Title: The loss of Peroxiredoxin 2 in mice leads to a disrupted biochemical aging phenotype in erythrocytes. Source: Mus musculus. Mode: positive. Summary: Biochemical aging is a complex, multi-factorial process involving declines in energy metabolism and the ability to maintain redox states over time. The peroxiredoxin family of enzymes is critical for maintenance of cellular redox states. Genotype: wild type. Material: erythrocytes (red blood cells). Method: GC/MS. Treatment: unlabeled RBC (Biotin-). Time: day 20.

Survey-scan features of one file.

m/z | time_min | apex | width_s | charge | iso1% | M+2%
174.1 | 4.34 | 7.3e5 | 1 | - | - | -
130.1 | 4.34 | 7.0e5 | 1 | - | - | -
145.1 | 4.36 | 3.5e5 | 2 | - | - | -
147.1 | 4.36 | 2.2e7 | 1 | 1 | 18 | 8
117.0 | 4.36 | 1.9e7 | 1 | 1 | 9 | 3
191.2 | 4.36 | 4.2e6 | 1 | - | - | -
190.2 | 4.36 | 3.1e6 | 1 | - | - | -
133.0 | 4.36 | 1.4e6 | 1 | 1 | 14 | 10
59.1 | 4.36 | 1.4e6 | 1 | - | - | -
71.7 | 4.36 | 1.3e6 | 2 | - | - | -
192.2 | 4.36 | 1.1e6 | 1 | - | - | -
219.1 | 4.36 | 9.3e5 | 1 | 1 | 17 | 10
131.0 | 4.36 | 9.0e5 | 1 | - | - | -
58.1 | 4.36 | 7.4e5 | 1 | - | - | -
55.1 | 4.36 | 5.9e5 | 1 | - | - | -
115.1 | 4.36 | 5.6e5 | 1 | - | - | -
144.4 | 4.36 | 4.3e5 | 2 | - | - | -
193.2 | 4.36 | 4.3e5 | 1 | 1 | 19 | 5
189.1 | 4.36 | 3.8e5 | 1 | - | - | -
87.3 | 4.36 | 3.7e5 | 2 | - | - | -
188.2 | 4.36 | 3.1e5 | 1 | - | - | -
73.0 | 4.37 | 2.8e7 | 1 | 1 | 8 | 10
66.1 | 4.37 | 2.5e6 | 1 | - | - | -
145.7 | 4.37 | 1.6e6 | 2 | - | - | -
146.2 | 4.37 | 1.2e6 | 2 | - | - | -
88.1 | 4.37 | 1.1e6 | 1 | - | - | -
116.1 | 4.37 | 5.9e5 | 2 | - | - | -
101.1 | 4.37 | 5.5e5 | 1 | - | - | -
71.1 | 4.37 | 4.8e5 | 1 | - | - | -
61.0 | 4.37 | 4.3e5 | 1 | 1 | 6 | -
102.1 | 4.37 | 3.6e5 | 1 | - | - | -
67.0 | 4.37 | 3.4e5 | 2 | - | - | -
103.0 | 4.37 | 3.3e5 | 2 | 1 | 16 | -
70.1 | 4.37 | 3.3e5 | 1 | - | - | -
129.1 | 4.37 | 3.1e5 | 1 | - | - | -
221.2 | 4.43 | 4.7e5 | 2 | - | - | -
73.0 | 4.47 | 1.4e7 | 1 | 1 | 7 | 5
147.1 | 4.47 | 2.9e6 | 1 | 1 | 18 | 12
103.0 | 4.47 | 2.5e6 | 1 | 1 | 12 | 7
192.2 | 4.47 | 2.0e6 | 1 | 1 | 20 | 8
272.1 | 4.47 | 7.9e5 | 1 | 1 | 19 | 9
188.2 | 4.47 | 6.7e5 | 1 | - | - | -
100.2 | 4.47 | 3.8e5 | 2 | - | - | -
242.1 | 4.47 | 3.7e5 | 2 | - | - | -
146.3 | 4.47 | 3.2e5 | 2 | - | - | -
77.0 | 4.47 | 1.4e6 | 2 | 1 | 5 | 6
100.0 | 4.47 | 4.2e5 | 1 | - | - | -
56.1 | 4.47 | 4.1e5 | 1 | - | - | -
59.1 | 4.47 | 3.1e5 | 1 | 1 | 11 | 26
142.2 | 4.70 | 2.9e5 | 1 | - | - | -
143.1 | 4.70 | 2.8e6 | 1 | 1 | 16 | 6
75.0 | 4.70 | 8.3e5 | 2 | - | - | -
188.2 | 4.70 | 5.8e5 | 2 | 1 | 17 | 10
70.1 | 4.70 | 5.2e5 | 1 | - | - | -
56.1 | 4.70 | 3.5e5 | 1 | - | - | -
59.2 | 4.70 | 3.2e5 | 1 | - | - | -
72.2 | 4.70 | 7.2e5 | 2 | - | - | -
198.1 | 4.74 | 2.0e7 | 1 | 1 | 13 | 4
120.0 | 4.74 | 4.0e6 | 1 | 1 | 11 | 5
130.1 | 4.74 | 3.0e6 | 1 | 1 | 17 | 6
170.0 | 4.74 | 2.3e6 | 1 | 1 | 12 | 3
76.0 | 4.74 | 1.9e6 | 1 | - | - | -
83.7 | 4.74 | 1.7e6 | 1 | - | - | -
197.1 | 4.74 | 9.8e5 | 1 | - | - | -
143.1 | 4.74 | 9.1e5 | 1 | - | - | -
196.4 | 4.74 | 8.0e5 | 1 | - | - | -
149.1 | 4.74 | 6.2e5 | 1 | 1 | 14 | 8
270.2 | 4.74 | 6.1e5 | 1 | 1 | 19 | 8
107.0 | 4.74 | 4.5e5 | 1 | - | - | -
81.0 | 4.74 | 4.0e5 | 1 | - | - | -
169.3 | 4.74 | 3.4e5 | 2 | - | - | -
97.0 | 4.74 | 3.3e5 | 1 | - | - | -
194.8 | 4.74 | 3.0e5 | 1 | - | - | -
86.1 | 4.74 | 1.7e8 | 1 | 1 | 6 | -
73.0 | 4.74 | 6.1e7 | 1 | 1 | 8 | 5
77.0 | 4.74 | 1.8e7 | 1 | 1 | 10 | 4
85.0 | 4.74 | 1.6e7 | 1 | - | - | -
58.1 | 4.74 | 1.3e7 | 1 | - | - | -
72.1 | 4.74 | 1.1e7 | 1 | - | - | -
56.1 | 4.74 | 1.0e7 | 1 | - | - | -
70.1 | 4.74 | 7.6e6 | 1 | - | - | -
57.1 | 4.74 | 7.3e6 | 1 | - | - | -
127.1 | 4.74 | 4.4e6 | 1 | 1 | 8 | 7
69.1 | 4.74 | 3.1e6 | 1 | - | - | -
84.2 | 4.74 | 3.0e6 | 1 | - | - | -
71.1 | 4.74 | 2.9e6 | 1 | - | - | -
255.2 | 4.74 | 2.1e6 | 1 | 1 | 15 | 5
59.1 | 4.74 | 1.8e6 | 1 | - | - | -
55.1 | 4.74 | 1.7e6 | 1 | - | - | -
113.1 | 4.74 | 1.4e6 | 1 | 1 | 15 | -
54.1 | 4.74 | 1.2e6 | 1 | - | - | -
63.0 | 4.74 | 1.0e6 | 1 | - | - | -
119.3 | 4.74 | 8.7e5 | 1 | - | - | -
83.2 | 4.74 | 7.5e5 | 2 | - | - | -
126.1 | 4.74 | 7.3e5 | 1 | - | - | -
99.1 | 4.74 | 7.1e5 | 1 | - | - | -
100.1 | 4.74 | 6.9e5 | 1 | - | - | -
68.2 | 4.74 | 5.4e5 | 1 | - | - | -
195.4 | 4.74 | 4.5e5 | 1 | - | - | -
104.0 | 4.74 | 4.1e5 | 1 | - | - | -
53.0 | 4.74 | 4.1e5 | 1 | - | - | -
50.4 | 4.74 | 4.0e5 | 1 | - | - | -
269.1 | 4.74 | 3.7e5 | 1 | - | - | -
60.1 | 4.74 | 3.3e5 | 1 | - | - | -
82.1 | 4.74 | 3.2e5 | 1 | - | - | -
116.1 | 4.76 | 7.0e6 | 1 | 1 | 10 | 4
147.1 | 4.76 | 1.7e6 | 2 | - | - | -
190.2 | 4.76 | 4.1e5 | 1 | - | - | -
148.1 | 4.76 | 3.5e5 | 2 | - | - | -
170.3 | 4.78 | 3.0e5 | 1 | - | - | -
75.1 | 4.86 | 1.2e6 | 2 | - | - | -
55.1 | 4.86 | 1.0e6 | 1 | - | - | -
67.1 | 4.86 | 9.9e5 | 1 | 1 | 10 | -
82.1 | 4.86 | 8.4e5 | 1 | - | - | -
81.1 | 4.86 | 7.0e5 | 1 | - | - | -
59.1 | 4.86 | 4.0e5 | 1 | - | - | -
83.1 | 4.86 | 3.9e5 | 1 | - | - | -
89.1 | 4.86 | 3.0e5 | 1 | - | - | -
143.1 | 4.89 | 2.3e6 | 1 | 1 | 14 | 6
188.3 | 4.89 | 4.4e5 | 1 | - | - | -
70.1 | 4.89 | 3.7e5 | 2 | - | - | -
72.0 | 4.89 | 3.4e5 | 2 | - | - | -
142.2 | 4.89 | 3.1e5 | 1 | - | - | -
74.1 | 4.89 | 3.1e5 | 2 | - | - | -
203.2 | 4.89 | 2.9e5 | 1 | - | - | -
195.1 | 4.90 | 3.0e5 | 1 | - | - | -
147.1 | 4.92 | 1.7e6 | 1 | 1 | 15 | 8
73.0 | 4.93 | 3.7e6 | 1 | 1 | 12 | -
102.1 | 4.93 | 2.9e6 | 1 | 1 | 14 | 6
72.3 | 4.95 | 3.4e5 | 2 | - | - | -
188.2 | 5.02 | 5.7e5 | 1 | 1 | 15 | 8
174.1 | 5.02 | 3.0e5 | 1 | 1 | 12 | -
73.0 | 5.02 | 2.3e6 | 3 | - | - | -
130.1 | 5.02 | 5.6e5 | 1 | - | - | -
267.1 | 5.04 | 4.7e5 | 1 | - | - | -
355.1 | 5.04 | 4.7e5 | 1 | - | - | -
158.2 | 5.09 | 1.2e6 | 1 | 1 | 17 | 2
116.1 | 5.09 | 5.8e5 | 1 | - | - | -
86.1 | 5.10 | 1.2e6 | 1 | 1 | 9 | -
72.1 | 5.11 | 3.8e5 | 1 | - | - | -
191.1 | 5.13 | 4.2e5 | 1 | - | - | -
72.3 | 5.14 | 4.5e5 | 1 | - | - | -
72.4 | 5.22 | 3.9e5 | 2 | - | - | -
192.2 | 5.22 | 3.4e5 | 1 | 1 | 21 | 12
72.4 | 5.29 | 3.3e5 | 1 | - | - | -
281.0 | 5.31 | 3.5e5 | 2 | 1 | 29 | 17
147.1 | 5.32 | 9.4e5 | 2 | - | - | -
91.1 | 5.32 | 3.5e6 | 1 | - | - | -
92.1 | 5.32 | 2.1e6 | 1 | 1 | 8 | -
148.2 | 5.32 | 1.2e6 | 1 | 1 | 16 | -
77.0 | 5.32 | 3.9e5 | 2 | - | - | -
65.1 | 5.32 | 3.3e5 | 1 | - | - | -
78.1 | 5.32 | 2.9e5 | 1 | - | - | -
241.0 | 5.39 | 3.4e5 | 1 | 1 | 26 | 9
72.1 | 5.42 | 6.7e5 | 1 | - | - | -
73.1 | 5.43 | 5.2e6 | 2 | 1 | 10 | 9
221.1 | 5.43 | 2.3e6 | 1 | 1 | 23 | 13
248.1 | 5.43 | 9.0e5 | 1 | 1 | 25 | 15
207.1 | 5.43 | 7.5e5 | 2 | - | - | -
336.1 | 5.43 | 6.5e5 | 1 | 1 | 34 | 15
225.1 | 5.43 | 5.7e5 | 1 | - | - | -
77.0 | 5.43 | 5.1e5 | 2 | 1 | 13 | 6
151.1 | 5.43 | 4.0e5 | 1 | - | - | -
126.1 | 5.46 | 5.9e5 | 2 | 1 | 15 | -
58.1 | 5.47 | 3.6e5 | 1 | - | - | -
146.7 | 5.49 | 3.6e5 | 2 | - | - | -
191.1 | 5.56 | 3.2e5 | 1 | - | - | -
73.0 | 5.57 | 6.9e6 | 1 | 1 | 8 | -
221.1 | 5.57 | 3.7e6 | 1 | 1 | 22 | 16
225.1 | 5.57 | 2.1e6 | 1 | 1 | 21 | 12
248.1 | 5.57 | 1.0e6 | 1 | 1 | 25 | 17
147.1 | 5.57 | 1.0e6 | 1 | 1 | 19 | 11
207.1 | 5.57 | 8.9e5 | 3 | 1 | 24 | 26
77.0 | 5.57 | 5.6e5 | 1 | 1 | 9 | 6
205.1 | 5.57 | 4.8e5 | 1 | - | - | -
220.3 | 5.57 | 4.6e5 | 2 | - | - | -
224.2 | 5.57 | 4.4e5 | 1 | - | - | -
100.1 | 5.57 | 3.6e5 | 1 | - | - | -
198.1 | 5.63 | 4.9e5 | 1 | 1 | 16 | -
73.0 | 5.64 | 5.4e6 | 1 | 1 | 9 | 9
192.1 | 5.64 | 6.4e5 | 1 | 1 | 23 | 10
174.0 | 5.64 | 5.7e5 | 1 | - | - | -
151.1 | 5.64 | 5.7e5 | 1 | 1 | 17 | 11
77.1 | 5.64 | 5.2e5 | 2 | - | - | -
103.1 | 5.64 | 5.1e5 | 1 | 1 | 12 | 11
72.0 | 5.64 | 4.7e5 | 2 | - | - | -
133.1 | 5.64 | 3.2e5 | 1 | - | - | -
147.1 | 5.64 | 2.6e6 | 1 | 1 | 15 | 8
281.1 | 5.65 | 2.9e5 | 2 | - | - | -
211.1 | 5.80 | 6.0e5 | 1 | 1 | 16 | 12
174.1 | 5.82 | 1.6e6 | 1 | 1 | 12 | -
73.0 | 5.82 | 1.5e6 | 1 | 1 | 10 | -
147.1 | 5.98 | 2.7e6 | 2 | - | - | -
189.1 | 5.98 | 1.6e6 | 2 | 1 | 19 | 12
73.0 | 5.98 | 1.3e6 | 2 | - | - | -
171.1 | 5.98 | 6.4e5 | 2 | - | - | -
146.1 | 5.98 | 6.1e5 | 1 | - | - | -
148.1 | 5.98 | 5.7e5 | 2 | - | - | -
74.1 | 5.98 | 3.4e5 | 2 | - | - | -
75.0 | 5.98 | 3.9e5 | 2 | - | - | -
